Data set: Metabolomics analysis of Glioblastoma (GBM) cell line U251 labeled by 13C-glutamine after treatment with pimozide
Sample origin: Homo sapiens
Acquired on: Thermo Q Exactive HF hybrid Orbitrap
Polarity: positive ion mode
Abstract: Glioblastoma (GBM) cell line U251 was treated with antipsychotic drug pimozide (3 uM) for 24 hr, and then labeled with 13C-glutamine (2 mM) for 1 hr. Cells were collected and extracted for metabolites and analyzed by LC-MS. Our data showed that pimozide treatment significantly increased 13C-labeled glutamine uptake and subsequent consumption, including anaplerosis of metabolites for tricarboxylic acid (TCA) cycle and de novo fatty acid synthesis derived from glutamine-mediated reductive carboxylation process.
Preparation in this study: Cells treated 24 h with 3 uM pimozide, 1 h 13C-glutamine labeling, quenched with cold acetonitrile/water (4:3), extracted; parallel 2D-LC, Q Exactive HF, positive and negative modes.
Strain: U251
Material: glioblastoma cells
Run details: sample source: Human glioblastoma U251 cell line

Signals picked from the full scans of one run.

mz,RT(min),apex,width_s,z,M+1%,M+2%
149.082,1.51,6.0e6,1,1,8,-
60.044,1.51,5.9e6,1,1,4,1
123.079,1.52,2.4e7,1,1,6,-
82.052,1.52,7.9e6,1,1,4,5
81.044,1.52,3.6e6,1,-,-,-
107.060,1.52,1.8e6,1,1,6,-
67.029,1.52,1.3e6,1,1,4,-
85.039,1.52,1.6e7,1,1,3,-
66.034,1.52,4.3e6,1,1,4,1
161.082,1.52,2.4e6,1,1,8,-
120.055,1.52,1.9e6,1,1,7,-
260.877,1.53,3.7e7,0,-,-,-
246.862,1.53,2.8e7,0,-,-,-
98.961,1.53,2.4e7,0,-,-,-
114.947,1.53,2.4e7,0,-,-,-
122.964,1.53,2.2e7,0,-,-,-
274.893,1.53,1.7e7,0,-,-,-
100.957,1.53,9.5e6,1,-,-,-
90.903,1.53,8.0e6,1,-,-,-
97.953,1.53,5.3e6,1,-,-,-
103.955,1.53,2.7e6,0,-,-,-
89.506,1.53,2.4e8,1,-,-,-
99.512,1.53,1.9e8,1,-,-,-
100.510,1.53,7.1e7,1,-,-,-
301.903,1.53,6.9e7,0,1,12,6
287.888,1.53,5.3e7,1,1,10,-
115.964,1.53,4.1e7,2,-,-,-
315.919,1.53,3.2e7,1,1,11,10
163.990,1.53,2.7e7,1,-,-,-
97.968,1.53,2.6e7,2,-,-,-
112.966,1.53,1.8e7,2,-,-,-
117.959,1.53,1.7e7,2,-,-,-
328.914,1.53,1.1e7,0,-,-,-
111.984,1.53,1.1e7,1,-,-,-
144.982,1.53,1.1e7,1,-,-,-
100.014,1.53,1.1e7,1,-,-,-
342.929,1.53,1.0e7,1,-,-,-
299.908,1.53,9.7e6,0,-,-,-
101.508,1.53,9.6e6,1,-,-,-
285.893,1.53,6.9e6,0,-,-,-
90.947,1.53,6.6e6,1,-,-,-
146.980,1.53,5.2e6,1,-,-,-
165.990,1.53,5.1e6,1,-,-,-
96.961,1.53,5.1e6,1,-,-,-
100.011,1.53,5.0e6,1,-,-,-
313.924,1.53,4.9e6,0,-,-,-
329.935,1.53,4.9e6,1,-,-,-
300.906,1.53,4.9e6,0,-,-,-
264.872,1.53,4.9e6,1,-,-,-
101.011,1.53,4.8e6,0,-,-,-
286.892,1.53,4.4e6,0,-,-,-
186.981,1.53,4.0e6,1,-,-,-
196.004,1.53,3.9e6,1,-,-,-
78.999,1.53,3.6e6,1,-,-,-
102.508,1.53,3.1e6,1,-,-,-
96.514,1.53,3.1e6,1,-,-,-
356.945,1.53,2.7e6,0,-,-,-
169.990,1.53,2.7e6,1,-,-,-
143.974,1.53,2.7e6,1,-,-,-
119.013,1.53,2.2e6,1,-,-,-
161.968,1.53,2.2e6,1,-,-,-
119.957,1.53,2.1e6,1,-,-,-
277.859,1.53,2.1e6,1,-,-,-
106.021,1.53,2.0e6,1,-,-,-
140.975,1.53,1.8e6,1,-,-,-
392.828,1.53,1.5e6,2,-,-,-
276.893,1.53,1.4e6,1,-,-,-
161.995,1.53,1.4e6,1,-,-,-
124.039,1.53,1.3e6,0,-,-,-
98.512,1.53,1.8e9,1,-,-,-
155.974,1.53,6.6e8,1,1,4,4
197.000,1.53,1.6e8,1,1,7,16
110.020,1.53,1.5e8,1,-,-,-
99.013,1.53,1.2e8,1,-,-,-
141.958,1.53,1.2e8,2,1,2,3
97.514,1.53,1.2e8,1,-,-,-
182.985,1.53,7.3e7,2,1,5,13
154.990,1.53,5.5e7,1,-,-,-
111.968,1.53,4.7e7,2,-,-,-
98.013,1.53,4.2e7,1,-,-,-
153.978,1.53,4.0e7,1,-,-,-
77.999,1.53,3.9e7,1,-,-,-
111.020,1.53,3.2e7,1,-,-,-
105.519,1.53,2.2e7,1,-,-,-
154.977,1.53,1.6e7,1,-,-,-
112.018,1.53,1.4e7,1,-,-,-
110.521,1.53,1.3e7,1,-,-,-
319.914,1.53,1.2e7,1,-,-,-
305.899,1.53,1.2e7,1,-,-,-
195.005,1.53,1.0e7,1,-,-,-
200.996,1.53,9.8e6,1,-,-,-
139.987,1.53,9.5e6,1,-,-,-
109.022,1.53,8.3e6,1,-,-,-
278.887,1.53,6.9e6,1,-,-,-
139.963,1.53,6.8e6,2,-,-,-
140.961,1.53,4.7e6,1,-,-,-
180.989,1.53,4.1e6,2,-,-,-
292.903,1.53,3.7e6,1,-,-,-
318.885,1.53,3.6e6,1,-,-,-
128.950,1.53,3.2e6,1,-,-,-
118.967,1.53,3.2e6,1,-,-,-
152.994,1.53,3.0e6,1,-,-,-
181.988,1.53,2.4e6,1,-,-,-
77.001,1.53,2.3e6,1,-,-,-
140.951,1.53,2.2e6,1,-,-,-
223.988,1.53,2.2e6,2,-,-,-
215.011,1.53,1.7e6,1,-,-,-
137.987,1.53,1.6e6,1,-,-,-
158.972,1.53,1.5e6,2,-,-,-
224.995,1.53,1.3e6,1,-,-,-
173.984,1.53,1.2e8,1,1,5,5
108.517,1.53,3.2e7,1,-,-,-
159.969,1.53,3.1e7,2,-,-,-
107.517,1.53,2.7e7,2,-,-,-
109.515,1.53,1.3e7,1,-,-,-
114.963,1.53,1.0e7,2,-,-,-
221.513,1.53,7.9e6,1,2,13,-
171.989,1.53,7.9e6,1,-,-,-
87.505,1.53,4.7e6,1,-,-,-
332.901,1.53,4.3e6,1,-,-,-
138.980,1.53,3.9e6,2,-,-,-
177.980,1.53,3.6e6,1,-,-,-
129.978,1.53,3.5e6,2,-,-,-
333.929,1.53,3.4e6,1,-,-,-
266.976,1.53,3.3e6,1,-,-,-
152.979,1.53,3.0e6,1,-,-,-
89.002,1.53,2.7e6,1,-,-,-
151.937,1.53,2.3e6,1,-,-,-
109.019,1.53,2.3e6,1,-,-,-
125.964,1.53,2.2e6,2,-,-,-
150.969,1.53,2.1e6,1,-,-,-
268.973,1.53,1.9e6,1,-,-,-
259.968,1.53,1.8e6,0,-,-,-
291.875,1.53,1.8e6,1,-,-,-
295.870,1.53,1.4e6,1,-,-,-
113.963,1.54,7.2e8,2,1,1,-
87.004,1.54,1.0e8,1,-,-,-
131.974,1.54,5.9e7,1,-,-,-
131.929,1.54,3.4e7,1,-,-,-
172.956,1.54,2.9e7,2,-,-,-
96.009,1.54,1.9e7,1,-,-,-
210.005,1.54,1.8e7,1,2,17,-
229.974,1.54,1.6e7,2,-,-,-
132.958,1.54,1.3e7,1,-,-,-
133.926,1.54,1.0e7,1,-,-,-
116.070,1.54,9.6e6,3,-,-,-
306.047,1.54,9.5e6,1,-,-,-
174.953,1.54,9.2e6,2,-,-,-
116.971,1.54,8.3e6,1,-,-,-
149.940,1.54,7.8e6,1,-,-,-
112.050,1.54,7.0e6,1,-,-,-
86.006,1.54,6.9e6,1,-,-,-
88.004,1.54,5.4e6,1,-,-,-
219.011,1.54,5.3e6,1,-,-,-
97.009,1.54,4.2e6,1,-,-,-
123.055,1.54,3.9e6,1,-,-,-
99.948,1.54,3.5e6,1,-,-,-
73.046,1.54,3.3e6,1,-,-,-
133.059,1.54,3.3e6,1,-,-,-
289.950,1.54,3.2e6,1,-,-,-
214.987,1.54,3.0e6,3,-,-,-
275.981,1.54,3.0e6,1,-,-,-
133.974,1.54,2.6e6,1,-,-,-
106.519,1.54,2.6e6,2,-,-,-
307.961,1.54,2.6e6,1,-,-,-
309.885,1.54,2.6e6,1,-,-,-
129.934,1.54,2.5e6,1,-,-,-
60.548,1.54,2.5e6,1,-,-,-
67.814,1.54,2.2e6,1,-,-,-
110.514,1.54,1.9e6,1,-,-,-
273.166,1.54,1.3e6,1,-,-,-
334.899,1.54,1.2e6,2,-,-,-
131.118,1.54,2.6e7,1,1,9,-
60.044,1.54,6.2e6,9,-,-,-
86.004,1.54,4.0e6,2,-,-,-
335.062,1.54,3.8e6,1,-,-,-
86.505,1.54,2.9e6,2,-,-,-
104.107,1.54,2.8e6,4,-,-,-
145.971,1.54,2.3e6,1,-,-,-
320.883,1.54,1.9e6,1,-,-,-
193.930,1.54,3.3e6,2,-,-,-
84.081,1.54,4.5e6,3,-,-,-
126.972,1.54,1.9e6,3,-,-,-
166.976,1.54,1.7e6,1,-,-,-
75.732,1.54,1.5e6,1,-,-,-
61.028,1.55,6.9e6,3,-,-,-
200.972,1.55,1.5e6,2,-,-,-
265.111,1.55,5.4e6,3,-,-,-
306.128,1.56,1.6e7,1,1,13,-
148.042,1.56,2.0e6,1,-,-,-
222.112,1.56,1.5e6,1,-,-,-
219.097,1.57,3.7e6,1,-,-,-
138.995,1.57,2.1e6,1,-,-,-
122.964,1.57,7.0e6,1,-,-,-
249.107,1.58,7.9e6,1,1,10,-
131.012,1.58,1.4e6,1,-,-,-
199.016,1.58,2.3e6,1,-,-,-
309.137,1.58,7.3e7,1,1,17,4
188.074,1.58,1.1e7,1,1,9,4
185.128,1.58,5.5e6,1,2,18,-
